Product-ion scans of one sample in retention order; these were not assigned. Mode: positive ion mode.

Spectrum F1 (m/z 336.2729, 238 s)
(334.1989 504) (318.2103 428) (317.2169 366) (314.2358 382) (275.2115 366) (274.1818 405) (263.1788 428) (262.1241 405) (258.9085 382) (257.1247 420) (238.1426 366) (226.0459 428) (219.1542 374) (194.0407 481) (192.1077 389) (179.9618 1000) (177.0886 405) (173.0921 374) (165.9151 412) (164.1484 428) (137.0576 718) (113.0573 374)

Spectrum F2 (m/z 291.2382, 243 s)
(289.1751 994) (275.2017 427) (273.1816 1000) (253.9555 360) (245.1531 585) (229.1559 341) (225.1577 317) (220.9340 329) (218.1591 317) (217.1568 323) (210.0981 323) (208.0635 317) (199.1463 433) (189.0768 348) (185.0942 317) (171.1154 402) (166.8724 317) (151.1111 506) (149.0950 518) (147.1157 415) (145.1015 786) (123.1070 408)

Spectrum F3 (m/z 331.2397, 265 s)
(329.1772 176) (315.1643 1000) (313.1937 315) (289.8481 154) (269.1591 164) (259.2444 219) (255.9065 151) (245.1164 327) (244.1427 151) (243.0939 151) (239.1814 160) (233.1136 268) (223.2027 182) (209.1586 179) (206.1205 157) (204.1121 386) (194.1184 148) (179.0653 182) (177.1370 145) (153.0685 176) (131.0846 145) (113.0973 145)

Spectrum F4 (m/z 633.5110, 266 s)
(619.3624 92) (526.2149 72) (526.0592 80) (487.2930 71) (455.0144 89) (351.2220 171) (340.1911 122) (339.1900 1000) (338.2440 74) (338.1635 93) (337.2289 83) (337.1864 66) (335.1837 68) (333.1941 68) (331.1320 101) (329.1155 72) (321.1941 69) (319.1653 150) (291.2051 71) (166.0585 74) (121.1057 93) (77.9352 66)

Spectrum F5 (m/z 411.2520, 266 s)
(409.2025 167) (352.1739 62) (351.1837 475) (336.2197 63) (335.1743 115) (334.1754 215) (333.1709 1000) (332.1870 95) (331.2242 81) (331.1844 91) (323.1545 124) (322.1565 248) (321.1385 95) (316.1667 126) (315.1595 380) (282.1143 85) (272.1159 84) (252.9893 81) (221.0536 68) (171.0086 116) (157.9969 140) (147.0424 63)

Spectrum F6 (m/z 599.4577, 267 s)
(585.3807 69) (352.1845 107) (333.1749 170) (318.2118 215) (317.2634 55) (317.2068 1000) (315.1872 102) (308.1862 76) (307.1862 174) (307.1589 50) (305.2166 50) (304.1709 52) (299.1970 98) (248.1597 48) (193.1239 51) (189.0276 58) (179.0639 105) (157.9779 56) (157.9104 50) (147.1172 54) (128.9561 55) (109.0951 50)

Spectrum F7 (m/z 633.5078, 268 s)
(507.3367 81) (504.3284 75) (489.3639 86) (482.3617 77) (466.3914 68) (383.2667 77) (351.2872 113) (342.2933 68) (341.2767 130) (340.2672 279) (339.2623 1000) (331.2108 75) (326.0015 70) (315.2526 72) (300.1771 94) (285.2255 74) (267.2089 70) (249.1607 98) (226.9987 86) (182.1561 84) (181.0938 67) (129.0922 77)

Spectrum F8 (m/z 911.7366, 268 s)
(629.5382 207) (628.5303 134) (627.5295 598) (623.5305 103) (617.5036 194) (601.4859 89) (600.4965 122) (599.4895 209) (582.4739 92) (517.3896 105) (506.3576 137) (352.2621 98) (351.2597 372) (341.2289 209) (339.2600 190) (334.2466 281) (333.2431 1000) (323.2204 199) (316.2360 181) (315.2305 604) (305.2094 124) (202.0908 86)

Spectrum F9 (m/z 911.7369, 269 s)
(630.5601 93) (629.5396 167) (628.5292 422) (627.5293 915) (619.5075 125) (618.5422 93) (617.5090 276) (600.4925 141) (599.4862 260) (506.3633 136) (477.3484 119) (395.2557 125) (351.2593 308) (339.2636 228) (335.2433 103) (334.2456 279) (333.2433 1000) (329.2377 101) (323.2166 183) (316.2289 257) (315.2291 838) (201.0858 120)

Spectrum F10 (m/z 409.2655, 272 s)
(391.1933 164) (363.1640 136) (354.1517 281) (351.1820 298) (339.1904 360) (334.1772 239) (333.1723 1000) (331.1779 219) (323.1294 162) (322.1557 213) (315.1568 241) (314.1099 182) (311.1279 129) (283.0974 482) (282.1265 553) (281.1275 134) (271.0975 171) (261.1436 121) (221.1087 138) (173.0814 132) (171.0071 127) (157.9995 127)

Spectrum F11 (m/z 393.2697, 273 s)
(366.1622 81) (351.1929 85) (333.1718 78) (327.2193 83) (324.6754 85) (318.2104 294) (317.2066 1000) (317.1705 81) (317.1457 80) (305.1360 75) (299.1885 96) (259.1677 93) (255.0764 85) (242.1239 85) (235.1298 75) (216.0683 98) (199.1498 93) (151.0342 76) (150.0209 73) (146.1074 85) (139.0381 88) (95.0483 73)

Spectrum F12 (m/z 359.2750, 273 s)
(357.2003 815) (357.1613 331) (341.1294 446) (339.1386 1000) (317.0565 299) (313.2056 331) (300.1825 331) (299.1787 318) (273.1078 338) (263.0457 306) (242.9200 287) (241.0655 293) (218.0794 293) (207.2287 299) (180.0385 280) (171.1208 274) (162.1016 344) (160.1211 388) (135.0493 287) (127.0038 293) (125.0934 293) (69.0467 338)

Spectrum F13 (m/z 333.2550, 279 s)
(331.1865 1000) (266.9081 166) (257.9762 160) (245.1141 178) (232.9744 163) (224.7968 139) (204.1125 163) (197.9737 193) (195.0567 145) (181.0499 172) (179.9563 148) (173.0948 157) (165.0241 163) (161.9780 139) (156.9990 145) (143.0684 139) (139.0782 142) (135.0543 169) (133.0886 145) (133.0611 139) (123.0145 145) (117.0664 139)

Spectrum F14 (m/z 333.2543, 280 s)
(331.2181 367) (331.1859 1000) (331.1057 245) (317.2020 206) (315.1624 315) (313.2025 175) (301.1308 199) (288.2006 178) (284.3047 171) (281.1924 164) (258.2745 168) (257.9771 210) (257.1435 182) (232.9315 185) (215.0484 164) (205.0808 245) (192.9828 168) (187.1112 266) (179.1400 185) (166.0276 175) (149.1324 164) (121.0948 182)

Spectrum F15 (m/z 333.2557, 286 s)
(331.1835 99) (278.1467 62) (263.1485 22) (257.9801 26) (257.1103 30) (248.1605 24) (247.1599 136) (246.1582 1000) (245.1564 27) (209.1136 20) (206.1169 24) (205.1175 107) (195.0978 23) (193.0839 31) (166.0929 36) (135.0390 23)

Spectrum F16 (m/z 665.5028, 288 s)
(537.3258 56) (511.3422 58) (393.2040 53) (373.1547 57) (359.2178 177) (357.1874 85) (356.1838 302) (355.1830 1000) (333.2025 107) (315.1639 53) (297.1442 86) (296.1301 54) (285.1418 87) (279.1168 66) (269.1414 112) (268.1392 274) (246.1602 120) (227.1043 153) (211.0628 58) (187.0713 153) (173.0533 126) (159.0403 69)

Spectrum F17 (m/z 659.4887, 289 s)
(367.1819 247) (363.2128 182) (353.1712 131) (349.1649 1000) (347.1483 131) (332.1602 170) (331.1592 771) (315.1563 239) (310.1350 136) (309.1360 424) (302.1506 196) (298.1411 182) (297.1339 584) (292.1225 163) (291.1246 563) (279.1249 862) (271.1190 150) (262.1206 235) (261.1148 481) (259.0951 151) (243.0836 143) (235.0936 129)

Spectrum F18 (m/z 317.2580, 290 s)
(315.1932 1000) (300.2037 303) (299.1950 567) (297.1391 287) (277.2038 260) (273.1971 220) (243.1749 358) (229.0749 315) (223.1732 209) (211.0591 189) (193.0078 201) (191.0909 209) (189.1617 177) (187.0599 197) (185.0483 209) (177.0577 181) (161.1329 220) (137.0948 197) (134.0983 193) (127.0018 181) (123.0100 189) (111.0788 201)

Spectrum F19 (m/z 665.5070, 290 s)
(371.1835 62) (359.2242 49) (357.1953 99) (356.1872 324) (355.1855 1000) (338.1745 48) (337.1874 48) (335.1565 94) (333.2031 171) (313.1342 51) (306.1526 56) (285.1391 135) (282.7733 57) (269.1407 62) (268.1421 270) (267.1327 62) (227.1050 94) (223.1049 50) (187.0683 73) (173.0500 102) (160.0372 50) (46.9389 50)

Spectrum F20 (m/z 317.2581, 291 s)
(315.1919 1000) (299.1920 262) (299.1622 133) (296.0824 116) (295.0935 114) (279.1329 128) (277.2115 102) (277.0861 102) (239.0935 107) (229.0629 109) (213.0831 126) (211.0601 102) (201.0757 131) (164.0386 109) (163.9749 102) (162.9770 170) (155.1044 128) (137.0903 114) (137.0507 109) (134.9756 104) (95.0794 102) (94.9378 107)

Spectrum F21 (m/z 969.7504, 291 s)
(660.3830 133) (659.3764 409) (368.1837 90) (367.1754 219) (365.1606 138) (351.1794 145) (350.1734 151) (349.1704 1000) (332.1632 135) (331.1582 358) (325.1287 91) (309.1369 151) (298.1339 92) (297.1370 314) (292.1289 185) (291.1230 348) (279.1258 345) (273.1114 115) (269.1053 109) (261.1126 99) (243.0869 106) (211.0632 132)

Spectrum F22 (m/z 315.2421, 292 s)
(313.1824 740) (308.1757 302) (299.1976 1000) (291.1273 319) (273.1905 314) (270.1627 385) (267.1388 355) (240.9825 296) (239.1355 308) (229.0809 325) (197.1289 325) (189.0632 319) (160.1139 319) (155.1019 308) (149.0960 302) (148.9114 296) (146.0738 296) (133.0632 325) (126.0124 319) (107.0880 337) (106.0739 308) (69.0799 290)

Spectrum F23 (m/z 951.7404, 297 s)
(665.3943 244) (643.3784 237) (642.3776 252) (641.3754 468) (625.3784 293) (623.3612 199) (543.2903 191) (367.1744 274) (356.1818 195) (355.1832 378) (350.1699 276) (349.1669 1000) (337.1732 422) (333.1735 337) (332.1619 182) (331.1542 502) (315.1657 298) (291.1205 188) (269.1024 178) (229.0742 207) (223.0603 189) (217.0772 166)

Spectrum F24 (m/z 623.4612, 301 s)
(608.3975 47) (349.1711 80) (339.2331 51) (337.0921 67) (335.2166 52) (334.2018 52) (333.2045 163) (331.1557 147) (331.1165 47) (317.2099 115) (316.1955 278) (315.3156 47) (315.1908 1000) (313.1763 120) (309.2005 105) (293.2073 46) (287.1599 69) (253.1283 46) (248.1296 84) (247.1250 93) (219.1331 44) (117.0726 46)

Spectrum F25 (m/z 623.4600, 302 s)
(621.4495 67) (585.4363 61) (575.1240 59) (560.2772 61) (437.7334 63) (402.2485 62) (373.1913 69) (349.1649 62) (337.1652 61) (335.1582 69) (334.1985 181) (333.2013 305) (332.1554 61) (331.1581 160) (317.2062 201) (316.1968 191) (315.1918 1000) (309.1991 62) (295.1239 59) (247.1300 150) (221.1203 65) (151.1491 59)

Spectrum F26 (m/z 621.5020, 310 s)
(619.2836 110) (353.1967 153) (350.1853 99) (335.1905 164) (334.2048 224) (333.8517 110) (333.2027 1000) (331.2132 123) (331.1621 101) (318.1870 120) (317.1786 359) (315.1925 215) (312.1256 97) (310.1973 129) (309.2040 361) (303.0021 110) (247.1274 482) (245.1102 153) (218.0680 131) (208.2158 97) (207.1889 112) (166.0841 103)

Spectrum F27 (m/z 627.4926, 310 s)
(511.2567 66) (465.2306 121) (350.1685 79) (349.1693 104) (341.2031 150) (334.2065 128) (333.2027 464) (320.2296 138) (319.2231 1000) (319.1122 61) (317.2076 156) (316.1947 227) (315.1901 343) (306.1594 67) (264.1285 67) (258.1434 63) (248.1533 74) (247.1605 67) (220.9311 78) (209.0955 65) (207.0986 78) (162.0588 72)

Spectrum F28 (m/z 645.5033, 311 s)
(367.1749 98) (350.1740 118) (339.2029 112) (339.1648 76) (337.1693 102) (335.1965 117) (334.2026 416) (333.2020 1000) (316.1898 83) (305.0216 76) (304.0145 75) (303.1268 72) (287.1615 96) (279.1169 81) (248.1271 105) (247.1281 139) (246.0759 73) (207.0966 294) (206.1267 159) (195.9914 79) (189.0795 79) (116.9823 75)

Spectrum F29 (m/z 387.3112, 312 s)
(387.3070 339) (385.2355 532) (365.1387 557) (358.2387 355) (349.1640 460) (339.1749 387) (333.2631 331) (331.1519 379) (325.1765 371) (309.2002 1000) (301.1414 444) (295.1209 403) (287.1443 347) (274.0861 436) (217.1551 371) (216.9938 379) (195.1233 355) (195.0668 387) (159.2036 323) (145.0246 363) (135.1144 452) (119.0515 323)

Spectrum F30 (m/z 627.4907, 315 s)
(625.3849 121) (551.3575 65) (515.2467 74) (467.2673 81) (422.3273 73) (409.2601 66) (389.2076 63) (348.1508 65) (334.1461 69) (333.2049 288) (333.0846 63) (320.2225 87) (319.2227 1000) (317.1859 120) (315.1863 357) (287.1573 65) (282.9069 62) (259.1290 78) (166.8646 85) (157.1384 83) (150.0622 62) (67.0260 82)

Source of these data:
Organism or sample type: Cyanobacteria
Mass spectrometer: maXis
Preparation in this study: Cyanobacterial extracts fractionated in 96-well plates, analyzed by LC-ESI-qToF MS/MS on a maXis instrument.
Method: LC-ESI-qToF MS/MS, maXis
Study: Cyanobacteria
